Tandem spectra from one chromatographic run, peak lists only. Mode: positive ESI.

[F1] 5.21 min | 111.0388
m/z:
79.0193 87.0050 88.0899 90.0054 96.0099 97.0288 98.9936 99.0114 99.8938 101.0288 105.0149 106.0138 106.9582 107.0154 108.0151 109.0180 111.0370
relative abundance:
8 100 7 8 46 10 9 28 10 10 10 16 8 15 10 12 7

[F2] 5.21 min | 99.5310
m/z:
87.0044 90.9477 96.0091 97.0280
relative abundance:
52 100 54 83

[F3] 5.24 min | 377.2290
m/z:
133.0294 151.0748 172.9497 181.0224 194.0955 195.1188 212.9706 260.1665 262.0626 280.0789 291.9517 301.1000 301.1422 302.1343 310.8835 319.1775 335.7052 341.1649 348.1876 375.2496 377.2281
relative abundance:
4 5 2 4 4 4 5 4 2 4 5 5 24 4 4 4 6 3 6 7 100

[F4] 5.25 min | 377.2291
m/z:
99.1160 119.0670 137.0567 149.0101 165.0934 170.0295 178.9117 182.0372 184.0699 186.1335 188.9651 194.9470 240.0987 243.0566 253.0719 280.9943 284.9693 291.1634 301.1401 308.8559 316.9875 336.9716 357.2281 358.0245 359.2596 375.2305 375.2758 377.2284
relative abundance:
3 2 3 3 3 3 3 3 2 3 3 2 2 4 2 4 2 4 15 3 2 2 2 3 3 4 2 100

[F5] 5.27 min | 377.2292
m/z:
160.8067 172.9493 184.0307 223.1356 228.0844 230.9467 265.2315 268.0644 269.9594 271.9175 275.1473 301.1093 301.1354 303.1731 303.3099 305.2444 312.9790 333.6766 340.7016 342.2361 353.1963 360.2562 374.8160 375.1686 375.2494 377.2307
relative abundance:
3 4 5 5 5 2 4 5 4 4 3 2 9 4 7 3 5 5 5 4 3 3 3 6 9 100

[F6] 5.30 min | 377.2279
m/z:
83.0820 220.0254 222.9703 246.9776 251.0806 257.1097 264.8901 267.9573 271.0857 301.1402 302.8935 306.1021 308.1400 311.2337 317.1033 335.0773 335.3065 337.1434 337.2686 341.3060 353.1248 353.1867 358.3877 360.2684 374.2721 375.2488 375.2846 377.2269
relative abundance:
12 9 8 12 9 9 13 11 9 61 13 16 9 7 9 8 9 6 6 9 9 8 9 10 10 32 16 100

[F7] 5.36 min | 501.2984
m/z:
118.9205 120.9653 136.9310 161.9613 172.9494 179.1182 195.0031 210.9654 216.8949 216.9911 228.9762 234.9134 341.3025 342.3084 343.3128 363.2850 430.7354 443.2515 461.2643 462.2633 470.7710 471.2764 477.2216 478.2323 479.7718 480.2812 495.2387 501.2944
relative abundance:
4 7 9 5 4 6 17 11 6 5 5 5 31 8 4 5 4 24 100 22 12 8 15 5 11 5 10 53

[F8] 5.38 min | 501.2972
m/z:
120.9682 136.9349 172.9503 179.9735 194.9986 210.9668 270.9304 288.9467 294.1555 308.9496 327.3021 341.2383 341.3042 363.2758 387.7021 424.2790 424.7451 428.5201 443.2481 461.2632 462.2660 462.7520 470.7746 471.2493 477.2355 479.7777 495.2364 501.2984
relative abundance:
10 6 5 4 5 7 7 4 5 4 4 4 23 6 5 5 4 4 7 100 14 4 8 4 7 6 10 20

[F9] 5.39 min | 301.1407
m/z:
118.9216 124.9956 136.9297 137.0285 154.9403 157.1186 158.9343 184.0807 189.0139 195.9755 208.8803 210.9661 228.9741 246.9892 247.0247 265.0044 269.7504 270.1511 271.1452 272.7715 275.0446 279.0446 279.1530 279.3346 280.1501 283.1436 290.1537 301.1411
relative abundance:
14 9 40 9 43 8 7 16 7 8 9 41 18 26 9 10 12 27 11 10 8 8 28 7 8 10 9 100

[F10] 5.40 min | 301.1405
m/z:
85.0638 85.1061 118.9245 136.9326 154.9408 164.9649 167.0370 172.9542 176.0524 180.9589 184.0750 190.9507 190.9749 210.9713 213.9621 216.9768 228.9742 246.9853 254.2514 261.1035 283.1377 290.1476 291.1700 291.6823 297.9975 298.0766 299.2161
relative abundance:
16 16 13 41 100 15 12 42 15 39 22 18 13 28 12 14 12 18 13 24 17 23 14 15 16 13 16

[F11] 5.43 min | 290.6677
m/z:
83.0821 86.0962 95.0839 106.0463 112.9895 119.0777 136.9332 167.0353 180.9574 184.0766 185.0756 187.9243 196.9285 226.9420 228.9783 237.9978 240.1015 246.9733 267.2704 270.1419 283.1283 287.9969
relative abundance:
29 40 60 15 44 27 29 40 22 100 23 15 16 23 25 56 51 19 54 35 38 16

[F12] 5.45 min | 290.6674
m/z:
83.0868 95.0860 104.1033 136.0415 149.0119 156.9608 162.9542 172.9535 184.0789 196.9606 228.9792 234.1272 240.0996 244.9418 252.9516 254.9993 256.0093 270.9635 272.0221 274.0845 275.9594 282.1659 289.1479
relative abundance:
42 31 27 34 28 42 34 100 28 42 32 32 34 21 21 28 20 32 30 23 25 83 48

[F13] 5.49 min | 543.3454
m/z:
86.0951 102.0584 104.1067 125.0001 136.9306 146.9810 180.9586 184.0699 228.9766 240.1069 341.2635 341.3049 373.2008 439.2224 459.2178 477.2372 479.2354 487.2789 488.2824 491.7917 495.2367 496.2372 506.3631 524.3776 525.3746 534.2372 541.3472 543.3434
relative abundance:
8 6 73 8 6 15 6 19 5 5 6 22 8 5 5 16 5 100 19 7 19 7 14 18 12 5 7 89

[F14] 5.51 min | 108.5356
m/z:
77.0210 87.0037 96.0081
relative abundance:
31 100 24

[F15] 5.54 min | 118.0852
m/z:
95.0102 98.9816 114.0200 118.0866
relative abundance:
9 9 10 100

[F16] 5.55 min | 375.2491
m/z:
81.0686 122.0677 123.1164 131.0852 147.1094 149.0146 149.1317 150.1014 157.0024 173.1294 187.1481 197.1345 198.9656 202.1730 203.1744 226.9449 265.2533 276.0827 285.2301 303.2192 331.2150 345.3329 347.3400 357.2661 361.2826 364.2688 373.2072 375.2514
relative abundance:
5 7 7 6 6 8 7 5 8 8 4 5 6 6 4 4 6 5 4 5 6 5 9 10 5 5 5 100

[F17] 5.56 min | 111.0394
m/z:
77.9993 87.0040 88.0054 90.0124 91.0257 95.9930 96.0102 97.0099 99.0132
relative abundance:
9 100 11 12 11 28 95 10 22

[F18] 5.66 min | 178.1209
m/z:
100.9982 119.0493 135.9265 136.0692 148.0710 167.9199 172.9485 178.1213
relative abundance:
11 20 7 7 10 7 5 100

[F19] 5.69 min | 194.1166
m/z:
97.9892 102.0156 135.0432 136.9335 152.9471 158.9909 168.9415 172.0202 174.9536 194.1131
relative abundance:
9 13 32 5 7 9 10 11 8 100

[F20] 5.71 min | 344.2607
m/z:
87.0235 90.0399 114.0445 120.0113 120.9824 130.0656 158.0374 179.1819 205.0126 240.2643 241.2171 247.9513 252.2724 255.1926 267.0588 278.8870 283.2573 284.2681 287.1776 293.0435 298.2532 298.3098 301.9241 302.1768 306.2087 330.7010 342.2377 344.2595
relative abundance:
12 12 13 8 11 11 13 11 10 16 11 9 12 9 8 9 13 17 9 11 30 12 20 10 12 12 9 100

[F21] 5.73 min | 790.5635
m/z:
104.1075 111.0430 124.9972 135.1220 163.1432 176.1421 184.0716 185.0762 250.7439 279.0320 341.3022 352.2683 441.6634 442.0859 478.3546 531.9932 552.1822 603.5288 605.5464 606.5551 607.5402 635.1480 651.5249 748.3785 786.5976 787.5933 788.6092 790.5523
relative abundance:
6 7 9 7 6 6 90 8 10 7 16 10 6 6 6 6 6 60 100 35 6 6 10 6 11 6 10 36

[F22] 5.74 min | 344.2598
m/z:
79.0212 95.0858 97.0976 113.9662 115.0460 144.0785 149.0083 159.0069 163.0768 195.0313 229.0744 240.2611 241.1642 241.2737 256.2203 259.9705 261.0708 276.8634 277.1372 282.2022 283.1124 289.2811 291.0112 312.1876 323.0290 327.2363 342.3103 344.2626
relative abundance:
8 8 7 8 12 9 9 9 24 7 11 17 10 16 16 9 8 8 8 8 7 9 8 9 12 7 10 100

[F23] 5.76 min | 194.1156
m/z:
99.0134 134.9798 135.0390 151.0200 170.9420 194.1154
relative abundance:
12 6 3 8 6 100

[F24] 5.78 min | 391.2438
m/z:
95.0802 132.0415 136.0335 151.0432 180.9857 221.1483 232.9259 249.9899 250.9593 262.9502 276.1103 277.9928 282.3411 282.9370 311.2119 313.1954 333.1771 336.1859 349.8307 350.0667 361.2051 378.1696 381.8641 389.1709 389.2390 391.2449
relative abundance:
7 10 10 7 10 9 7 9 13 9 16 12 12 8 4 6 7 10 6 6 8 9 9 9 11 100

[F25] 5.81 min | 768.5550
m/z:
151.0706 161.1402 171.1062 174.1323 184.0728 278.8772 326.8529 330.2761 341.3010 342.3087 443.2451 444.0064 543.1669 566.6068 578.5308 594.2833 627.5289 628.5347 629.5367 684.2697 687.1494 690.0475 707.4831 709.1228 758.6161 766.5195 766.5693 768.5558
relative abundance:
7 6 7 7 39 7 9 6 8 6 6 9 6 8 8 10 100 39 15 7 6 8 8 9 8 9 14 60

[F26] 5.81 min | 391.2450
m/z:
79.0216 88.0401 125.0007 125.0525 154.9384 155.0104 163.1081 166.0763 180.9565 200.0165 227.9773 239.1424 247.0869 248.9447 255.1883 273.0328 307.1263 315.1302 316.0964 323.2272 325.2837 330.1232 333.2242 341.3056 355.2671 357.8610 364.1699 371.2632
relative abundance:
55 38 44 40 31 65 55 42 44 56 49 44 33 36 51 38 53 33 45 53 49 36 42 35 60 35 44 100

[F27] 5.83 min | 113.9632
m/z:
102.9923 108.9552 113.9621
relative abundance:
39 28 100

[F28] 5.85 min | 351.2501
m/z:
79.0253 95.0843 138.0724 143.0393 150.0162 160.0357 184.0722 194.1160 196.1242 198.9807 198.9986 230.1410 240.2985 243.8726 244.9536 250.2550 264.2637 277.1071 285.0991 289.1446 289.2473 297.9806 308.9682 319.0529 322.6745 349.1854 349.2553 351.2487
relative abundance:
5 4 4 5 4 3 6 5 4 3 5 5 5 4 3 5 4 4 4 5 4 3 4 4 5 4 6 100

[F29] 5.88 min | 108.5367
m/z:
83.5036 87.0038 89.4990 96.0084 97.5146 98.5105 104.0230 106.5181
relative abundance:
12 10 10 5 31 100 8 17

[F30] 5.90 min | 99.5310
m/z:
87.0023 95.0083 96.0067 97.0269
relative abundance:
100 25 18 39

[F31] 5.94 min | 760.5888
m/z:
121.1017 136.0652 179.0710 184.0725 185.0769 186.0783 234.9926 297.1823 311.2579 349.8932 350.1864 368.8805 371.1956 463.2158 479.3553 524.8194 572.8891 601.5048 669.4070 716.1357 755.2140 757.5562 758.5675 760.5943
relative abundance:
2 2 3 100 3 2 2 2 4 2 3 2 2 2 2 3 3 2 2 2 2 3 4 20

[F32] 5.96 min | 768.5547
m/z:
99.1173 123.1208 125.0016 135.1241 170.9494 184.0738 195.0014 256.0301 261.2665 264.2656 339.2141 341.3021 342.3218 395.3170 395.7176 450.0706 498.2218 547.1248 574.8031 575.2532 627.5297 628.4548 628.5430 629.5375 666.2081 705.6517 766.5645 768.5557
relative abundance:
7 7 13 9 6 46 10 7 10 7 6 20 8 8 7 7 6 6 7 6 100 6 52 9 7 7 14 68

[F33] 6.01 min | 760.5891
m/z:
107.9622 125.0001 125.0324 173.0468 184.0721 185.0776 295.1775 345.0955 353.1324 356.9528 444.2216 484.9054 536.1763 553.2774 560.1229 572.7343 577.4888 578.6945 578.9124 613.1384 628.2986 650.2087 677.9718 724.3134 755.0239 757.5546 758.4999 760.5884
relative abundance:
4 6 3 3 100 11 3 3 3 3 3 3 4 3 4 3 3 3 3 3 3 3 3 3 3 5 4 33

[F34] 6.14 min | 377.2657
m/z:
74.9299 96.0868 113.0299 132.9974 153.0030 154.9754 156.9751 183.1068 184.0725 194.0977 196.8185 207.1412 212.9217 214.1299 223.1199 243.0982 257.0794 287.2362 316.8857 345.0397 356.2536 357.0898 363.3065 369.1920 374.7086 374.7574 375.2546 377.2655
relative abundance:
3 6 4 4 5 4 4 3 5 5 5 3 3 5 5 5 3 4 3 4 3 3 4 6 5 14 6 100

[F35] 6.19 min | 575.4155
m/z:
161.0196 167.9777 182.9371 184.0757 196.0657 209.9634 237.0974 247.9330 297.9519 324.0736 343.1853 357.1320 361.2138 363.2836 390.0845 414.7754 427.9869 435.3128 436.7691 473.5744 478.3357 479.4089 485.2122 505.8127 508.3211 532.0114 534.0878 575.4153
relative abundance:
4 4 6 11 4 4 4 4 4 4 4 4 4 4 4 4 4 5 6 5 4 4 4 4 4 4 5 100

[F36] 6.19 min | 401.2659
m/z:
87.9814 173.0824 184.0755 188.1009 213.9546 221.1201 228.1434 250.0858 281.1200 297.0686 311.2278 323.1267 324.0904 332.1474 339.2276 341.2032 357.2288 358.2375 378.9243 381.3738 382.2779 389.7664 393.7628 398.7525 399.2139 399.3075 399.3595 401.2666
relative abundance:
2 3 2 4 2 2 2 2 2 3 3 2 3 2 3 2 3 2 2 2 3 2 2 4 3 8 2 100

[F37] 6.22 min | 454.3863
m/z:
79.0210 85.0272 88.0407 95.0866 149.1303 155.0148 174.1050 185.0834 247.1130 255.0267 256.8869 283.1973 294.0632 308.9086 335.1776 337.2718 339.2509 343.1865 344.2079 345.2052 362.1696 363.2096 381.0599 382.7514 386.2575 395.3183 414.2234 417.2213
relative abundance:
40 100 26 28 23 29 29 26 31 24 25 26 24 24 27 30 32 74 53 24 33 28 30 26 25 33 33 41

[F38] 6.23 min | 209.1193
m/z:
79.0521 91.0523 111.0367 123.0504 125.9859 130.9994 146.0662 149.0100 149.0592 151.0731 166.9214 167.0818 168.0764 168.9450 169.0669 170.9778 181.1097 184.9382 185.0358 190.0240 200.1126 203.1742 209.1188
relative abundance:
7 5 9 9 8 28 11 38 6 13 8 8 7 9 7 9 28 8 8 11 11 6 100

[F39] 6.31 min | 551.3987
m/z:
82.9010 195.0156 197.0668 198.9857 206.1240 243.1448 246.7736 263.2311 264.2401 319.1943 335.0891 337.2050 338.2006 371.2491 374.2570 374.7592 375.2570 375.2921 375.7575 376.2506 376.7296 393.2279 394.7784 517.9952 537.0056 548.3996 549.8796 551.4011
relative abundance:
5 4 3 4 14 3 3 8 3 8 3 25 6 7 100 55 13 3 4 7 3 5 4 4 3 3 3 10

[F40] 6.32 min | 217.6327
m/z:
81.0678 95.0853 109.1023 123.1153 131.0005 133.0941 136.0519 149.0121 164.0783 167.0221 182.0370 197.0407 197.1189 198.1231 206.1208 215.1290
relative abundance:
7 7 6 7 44 4 7 27 7 12 12 9 100 12 59 9

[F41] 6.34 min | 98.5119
m/z:
74.9988 87.0015 96.0090
relative abundance:
40 92 100

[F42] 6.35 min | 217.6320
m/z:
82.9511 98.9740 100.9692 109.1003 119.0027 119.0867 121.0977 131.0028 133.1022 148.9626 149.0104 149.1332 167.0228 185.0349 193.1575 197.1188 206.1258 209.0944 211.9827
relative abundance:
8 15 9 18 7 8 6 24 8 7 30 8 42 8 15 100 59 14 10

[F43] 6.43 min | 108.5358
m/z:
86.0060 89.5111 90.8049 95.0124 95.5106 97.5127 97.5421 98.5124 105.5006 106.4361 106.5156
relative abundance:
11 23 5 13 14 10 17 100 17 14 24

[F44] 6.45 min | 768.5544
m/z:
86.0980 111.1192 133.0992 136.9489 184.0741 185.0747 203.1783 268.2655 310.3089 330.2680 337.2107 341.3041 361.2744 411.2070 411.2542 425.7928 478.3317 587.8961 589.3961 590.7980 591.9020 607.4716 626.5387 627.5344 628.5375 629.5455 766.4780 768.5562
relative abundance:
5 6 4 3 38 5 6 3 9 4 4 24 5 4 4 4 4 13 5 4 7 4 4 100 35 10 3 66

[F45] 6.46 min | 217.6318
m/z:
98.9743 109.1017 131.0004 133.0797 135.1110 149.0107 159.0050 159.0685 193.1042 197.1202 206.1261 208.8672 211.2031
relative abundance:
7 25 15 12 7 36 8 16 11 34 100 4 10

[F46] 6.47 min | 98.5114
m/z:
87.0057 89.5075 96.0094 98.5120
relative abundance:
13 5 20 100

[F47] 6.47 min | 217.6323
m/z:
81.0742 112.9865 121.1032 131.0000 132.0099 149.0098 161.1328 171.8654 175.1463 192.9591 197.1201 206.1221 216.0717 216.1095
relative abundance:
15 17 8 65 17 69 12 6 12 11 100 65 9 10

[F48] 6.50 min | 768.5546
m/z:
97.0976 184.0718 203.1726 214.1747 313.2720 330.2759 331.2124 341.3049 342.3095 361.2693 390.9409 421.2721 441.2321 450.2062 581.2937 588.3775 591.8918 592.3702 627.5345 628.4816 628.5402 629.5305 630.5539 720.0416 765.5808 766.5211 766.5950 768.5586
relative abundance:
5 39 9 6 4 6 5 20 9 5 5 7 5 5 4 4 7 4 100 8 45 10 4 4 6 8 5 54

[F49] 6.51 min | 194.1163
m/z:
107.0471 135.0480 154.9658 180.9062 194.1190
relative abundance:
8 15 6 8 100

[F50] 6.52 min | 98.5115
m/z:
87.0040 88.0050 95.0081 96.0097
relative abundance:
94 18 22 100

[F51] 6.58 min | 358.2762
m/z:
79.0198 86.0162 95.0878 97.1019 117.0352 134.0264 134.9322 142.0536 177.0056 202.0126 243.0364 254.0236 254.2539 254.2860 264.2425 264.2769 274.1890 306.1772 312.2663 313.2722 317.1884 319.1990 319.2152 331.1603 331.2157 356.1795 356.2557 358.2804
relative abundance:
14 12 23 7 10 11 6 9 8 6 7 8 6 32 14 11 8 6 7 10 12 7 8 10 7 7 34 100

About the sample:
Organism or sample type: Mus musculus
Acquired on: maXis
Study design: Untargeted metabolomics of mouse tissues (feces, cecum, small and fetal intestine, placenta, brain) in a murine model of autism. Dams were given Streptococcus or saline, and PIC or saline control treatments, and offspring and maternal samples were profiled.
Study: CalTech murine model autism study
Accession: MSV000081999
